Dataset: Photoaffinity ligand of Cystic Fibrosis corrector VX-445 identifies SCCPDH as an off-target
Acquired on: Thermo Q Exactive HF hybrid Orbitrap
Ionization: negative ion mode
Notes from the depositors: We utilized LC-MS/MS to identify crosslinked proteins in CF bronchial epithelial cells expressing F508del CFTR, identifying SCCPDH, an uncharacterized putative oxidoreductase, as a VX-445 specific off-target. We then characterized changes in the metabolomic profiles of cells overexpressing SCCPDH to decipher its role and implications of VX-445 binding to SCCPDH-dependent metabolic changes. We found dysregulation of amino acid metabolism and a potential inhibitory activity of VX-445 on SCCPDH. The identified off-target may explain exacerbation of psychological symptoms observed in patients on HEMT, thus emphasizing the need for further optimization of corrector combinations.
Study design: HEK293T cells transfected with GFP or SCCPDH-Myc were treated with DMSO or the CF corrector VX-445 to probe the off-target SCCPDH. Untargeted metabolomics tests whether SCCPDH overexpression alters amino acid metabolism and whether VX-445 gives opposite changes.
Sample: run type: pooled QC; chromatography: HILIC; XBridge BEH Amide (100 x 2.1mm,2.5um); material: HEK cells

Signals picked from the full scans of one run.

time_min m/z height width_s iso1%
1.29 359.171 3.4e4 12 -
1.29 387.166 3.0e4 11 -
1.29 417.177 2.9e4 9 -
1.29 461.006 2.7e4 24 -
1.29 401.182 2.7e4 10 -
1.29 357.156 2.5e4 10 -
1.29 170.833 2.4e4 12 -
1.31 171.102 2.0e5 8 -
1.31 241.039 1.8e5 7 -
1.31 121.029 1.7e5 5 -
1.31 300.026 1.5e5 6 -
1.31 215.092 1.1e5 8 -
1.31 187.006 1.1e5 6 -
1.31 301.022 1.1e5 6 -
1.31 99.045 9.9e4 11 -
1.31 169.833 7.8e4 12 -
1.31 229.144 7.4e4 7 -
1.31 423.008 7.3e4 21 -
1.31 361.151 7.2e4 9 -
1.31 358.995 7.0e4 22 -
1.31 93.009 6.7e4 6 -
1.31 377.005 6.6e4 11 -
1.31 113.060 6.2e4 10 -
1.31 335.135 6.1e4 5 -
1.31 431.032 6.1e4 12 -
1.31 227.129 5.9e4 10 -
1.31 347.135 5.7e4 8 -
1.31 477.234 5.0e4 11 -
1.31 431.229 4.9e4 7 -
1.31 171.831 4.7e4 11 -
1.31 349.150 3.7e4 6 -
1.31 287.150 3.7e4 7 -
1.31 379.002 3.3e4 22 -
1.31 406.997 3.2e4 23 -
1.31 437.204 3.1e4 11 -
1.31 285.135 3.1e4 9 -
1.31 579.029 3.1e4 15 -
1.31 421.173 2.9e4 6 -
1.31 425.007 2.8e4 21 -
1.31 377.182 2.7e4 14 -
1.31 429.018 2.7e4 61 -
1.31 479.016 2.7e4 26 -
1.31 111.044 2.6e4 14 -
1.34 199.097 1.3e5 7 -
1.34 100.933 1.0e5 61 -
1.34 215.128 8.5e4 6 -
1.34 213.015 7.6e4 5 -
1.34 87.009 6.6e4 15 -
1.34 187.133 6.5e4 6 -
1.34 97.066 5.9e4 11 -
1.34 333.119 5.4e4 6 -
1.34 315.145 4.4e4 9 -
1.34 213.113 4.2e4 7 -
1.34 421.209 4.0e4 10 -
1.34 157.086 4.0e4 13 -
1.34 379.161 3.5e4 10 -
1.34 153.091 3.1e4 7 -
1.34 197.082 2.9e4 11 -
1.34 245.139 2.7e4 12 -
1.34 139.076 2.6e4 10 -
1.34 225.113 2.4e4 8 -
1.36 201.113 1.4e5 6 -
1.36 345.156 1.2e5 8 -
1.36 317.124 1.2e5 11 -
1.36 289.130 1.2e5 7 -
1.36 419.193 1.1e5 12 23
1.36 241.108 1.1e5 10 -
1.36 407.193 9.7e4 10 -
1.36 333.156 9.3e4 8 -
1.36 317.161 9.1e4 9 -
1.36 273.135 8.0e4 11 -
1.36 391.198 7.9e4 9 -
1.36 155.071 6.8e4 12 -
1.36 227.092 6.7e4 6 -
1.36 271.119 5.3e4 14 -
1.36 257.139 5.0e4 11 -
1.36 305.124 4.9e4 6 -
1.36 481.230 4.7e4 8 -
1.36 127.039 4.5e4 10 -
1.36 347.171 4.1e4 9 -
1.36 257.103 4.0e4 14 -
1.36 162.982 3.6e4 20 -
1.36 363.166 3.4e4 11 -
1.36 393.176 3.0e4 10 -
1.36 301.129 2.7e4 12 -
1.36 269.140 2.6e4 9 -
1.36 567.267 2.6e4 9 -
1.36 305.161 2.4e4 5 -
1.36 539.271 2.4e4 5 -
1.39 228.160 2.1e5 5 -
1.39 465.234 4.1e4 12 -
1.39 255.124 2.4e4 9 -
1.40 236.096 1.2e5 3 -
1.40 185.081 9.3e4 11 -
1.40 135.970 7.6e4 5 -
1.40 331.140 4.3e4 11 -
1.40 329.161 4.3e4 11 -
1.40 169.086 3.2e4 14 -
1.40 125.096 3.1e4 6 -
1.42 159.102 5.8e4 6 -
1.42 348.992 4.1e4 20 -
1.42 217.108 2.7e4 9 -
1.42 269.005 2.3e4 30 -
1.43 740.549 2.2e5 4 43
1.43 178.880 1.8e5 4 -
1.43 259.119 1.0e5 12 -
1.43 180.878 8.6e4 3 -
1.43 170.987 6.9e4 21 -
1.43 287.114 4.6e4 8 -
1.43 259.155 2.6e4 3 -
1.43 255.088 6.0e4 11 -
1.43 297.171 3.9e4 4 -
1.43 747.520 3.4e4 4 -
1.43 231.087 2.4e4 9 -
1.45 155.874 1.6e5 5 -
1.45 289.024 9.9e4 3 -
1.45 226.006 9.6e4 3 -
1.45 157.871 8.3e4 5 -
1.45 301.005 7.9e4 4 -
1.45 227.004 6.1e4 3 -
1.45 261.134 5.8e4 5 -
1.45 200.129 5.1e4 3 -
1.45 243.018 4.7e4 3 -
1.45 229.108 4.3e4 9 -
1.45 271.013 4.0e4 3 -
1.45 203.092 3.6e4 7 -
1.45 482.175 3.4e4 2 -
1.45 393.018 2.9e4 26 -
1.45 269.131 2.8e4 2 -
1.46 433.010 1.5e5 4 -
1.46 509.007 1.3e5 4 -
1.46 776.547 1.2e5 5 48
1.46 171.066 7.5e4 9 -
1.46 797.606 6.9e4 5 -
1.46 802.562 6.9e4 5 60
1.46 694.431 4.4e4 5 -
1.46 435.008 4.3e4 9 -
1.46 513.019 3.9e4 9 -
1.46 499.003 3.6e4 20 -
1.46 415.003 3.2e4 25 -
1.46 411.009 3.2e4 23 -
1.46 127.076 3.1e4 9 -
1.46 748.523 3.0e4 6 -
1.46 545.026 2.9e4 20 -
1.46 493.013 2.8e4 21 -
1.46 511.004 2.7e4 7 -
1.48 159.066 2.0e5 7 -
1.48 540.331 1.7e5 5 -
1.48 137.024 1.6e5 12 -
1.48 207.012 1.4e5 5 -
1.48 566.347 1.3e5 5 -
1.48 186.113 1.2e5 5 -
1.48 224.803 1.1e5 6 -
1.48 391.290 1.1e5 5 -
1.48 483.152 1.0e5 5 -
1.48 199.170 9.9e4 5 -
1.48 528.274 9.8e4 5 -
1.48 594.342 9.6e4 5 -
1.48 572.385 8.9e4 5 -
1.48 431.016 8.3e4 6 -
1.48 417.000 8.0e4 6 -
1.48 434.990 7.9e4 5 -
1.48 241.072 7.5e4 5 -
1.48 552.274 7.4e4 5 -
1.48 115.076 7.1e4 5 -
1.48 449.006 7.1e4 6 -
1.48 509.288 7.0e4 5 -
1.48 302.985 7.0e4 8 -
1.48 538.316 6.7e4 4 -
1.48 93.035 6.6e4 12 -
1.48 371.059 6.1e4 5 -
1.48 481.013 6.1e4 5 -
1.48 384.994 5.9e4 5 -
1.48 463.022 5.9e4 12 -
1.48 427.004 5.8e4 6 -
1.48 413.025 5.8e4 7 -
1.48 495.029 5.7e4 5 -
1.48 445.031 5.4e4 9 -
1.48 459.010 4.6e4 15 -
1.48 530.289 4.5e4 5 -
1.48 185.027 4.4e4 4 -
1.48 409.273 4.2e4 5 -
1.48 382.997 4.1e4 23 -
1.48 444.996 4.1e4 9 -
1.48 409.013 3.6e4 21 -
1.48 750.531 3.5e4 5 -
1.48 441.019 3.4e4 15 -
1.48 466.997 3.4e4 21 -
1.48 173.046 3.4e4 4 -
1.48 491.017 3.3e4 20 -
1.48 461.025 3.2e4 21 -
1.48 523.023 3.2e4 7 -
1.48 469.012 3.2e4 23 -
1.48 531.009 3.1e4 21 -
1.48 714.510 3.0e4 5 -
1.48 345.000 2.9e4 23 -
1.48 477.037 2.9e4 20 -
1.48 477.001 2.8e4 19 -
1.48 432.993 2.8e4 24 -
1.48 475.004 2.8e4 6 -
